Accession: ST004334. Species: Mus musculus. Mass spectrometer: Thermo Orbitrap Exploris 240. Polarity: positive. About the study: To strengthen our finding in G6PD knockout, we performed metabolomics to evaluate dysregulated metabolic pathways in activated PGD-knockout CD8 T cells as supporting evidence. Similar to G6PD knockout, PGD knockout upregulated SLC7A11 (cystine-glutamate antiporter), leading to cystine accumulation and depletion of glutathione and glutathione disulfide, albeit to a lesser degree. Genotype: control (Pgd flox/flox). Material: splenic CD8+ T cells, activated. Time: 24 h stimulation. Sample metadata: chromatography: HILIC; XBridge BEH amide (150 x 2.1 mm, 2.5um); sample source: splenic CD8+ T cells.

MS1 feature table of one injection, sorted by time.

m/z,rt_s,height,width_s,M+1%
245.149,763,1.6e5,16,12
186.221,763,7.1e4,58,-
190.144,763,6.1e4,66,-
186.058,763,5.2e4,86,-
166.053,764,4.5e5,25,5
188.035,764,2.4e5,21,7
248.006,764,5.7e4,26,-
204.009,764,3.9e4,21,-
154.059,765,5.3e5,13,4
136.048,765,1.8e5,15,-
300.169,765,1.5e5,36,-
133.085,765,1.3e5,6,13
157.975,765,6.5e4,30,-
302.165,765,5.7e4,37,-
163.968,765,5.3e4,49,-
285.128,765,5.3e4,9,-
144.982,767,6.7e5,7,-
175.108,767,6.5e5,10,8
133.074,767,5.3e5,13,2
170.033,767,2.0e5,13,-
176.041,767,9.2e4,12,-
295.099,767,6.8e4,15,-
196.064,767,6.6e4,22,-
235.025,767,6.5e4,15,-
285.117,767,5.3e4,12,-
307.099,767,5.1e4,12,-
298.956,767,4.7e4,10,-
786.164,767,4.1e4,7,-
158.154,767,3.7e4,72,-
324.184,768,8.8e4,57,-
216.022,768,4.9e4,12,-
197.090,770,4.2e5,17,6
178.086,770,3.8e5,12,9
176.029,770,1.8e5,27,-
188.103,770,1.6e5,10,-
204.098,770,1.0e5,8,-
305.069,770,6.2e4,23,-
180.003,770,3.8e4,27,-
164.029,771,3.0e5,26,5
317.069,771,9.1e4,20,-
173.092,771,7.7e4,14,-
213.063,771,7.7e4,18,-
430.161,771,5.8e4,12,-
186.149,771,5.4e4,14,-
329.069,771,5.1e4,10,-
272.138,771,5.0e4,34,-
600.283,771,4.8e4,17,-
174.160,773,2.0e5,39,9
162.107,773,1.7e5,8,-
310.168,773,7.4e4,93,-
216.084,773,5.9e4,10,-
269.026,773,5.5e4,11,-
128.954,773,5.3e4,15,-
276.144,774,3.9e5,7,12
189.087,774,2.3e5,7,-
257.179,774,1.0e5,61,-
666.132,774,7.4e4,5,-
382.200,774,6.0e4,21,-
188.176,774,4.8e4,46,-
409.200,774,4.4e4,35,-
476.306,774,4.2e4,63,-
304.124,774,4.0e4,12,-
406.071,776,3.6e5,8,14
388.254,776,3.0e5,69,-
261.131,776,2.8e5,176,11
122.081,776,1.9e5,12,-
158.118,776,1.9e5,12,10
345.231,776,1.3e5,67,14
305.157,776,1.3e5,67,19
428.053,776,8.8e4,8,-
196.918,776,7.3e4,25,-
175.985,776,6.2e4,28,-
274.106,776,4.8e4,60,-
450.035,776,3.9e4,8,-
286.114,776,3.8e4,12,-
218.108,776,3.6e4,52,-
178.993,777,5.4e5,6,-
163.110,777,1.6e5,8,-
132.063,777,1.5e5,12,-
212.149,777,1.4e5,61,8
199.048,777,1.3e5,6,-
287.110,777,1.1e5,8,-
334.996,777,8.2e4,5,-
356.978,777,7.6e4,5,-
332.033,777,7.5e4,6,-
320.033,777,7.2e4,5,-
194.967,777,6.6e4,5,-
309.092,777,5.2e4,5,-
237.944,777,4.3e4,54,-
195.118,777,4.3e4,26,-
156.149,777,3.8e4,88,-
183.074,778,6.0e5,8,5
328.057,778,1.6e5,12,13
190.119,778,1.1e5,13,-
294.173,778,6.9e4,75,-
223.045,778,6.5e4,13,-
200.975,778,5.2e4,5,-
142.035,778,4.6e4,22,-
205.056,778,4.0e4,5,-
162.109,779,2.9e5,7,-
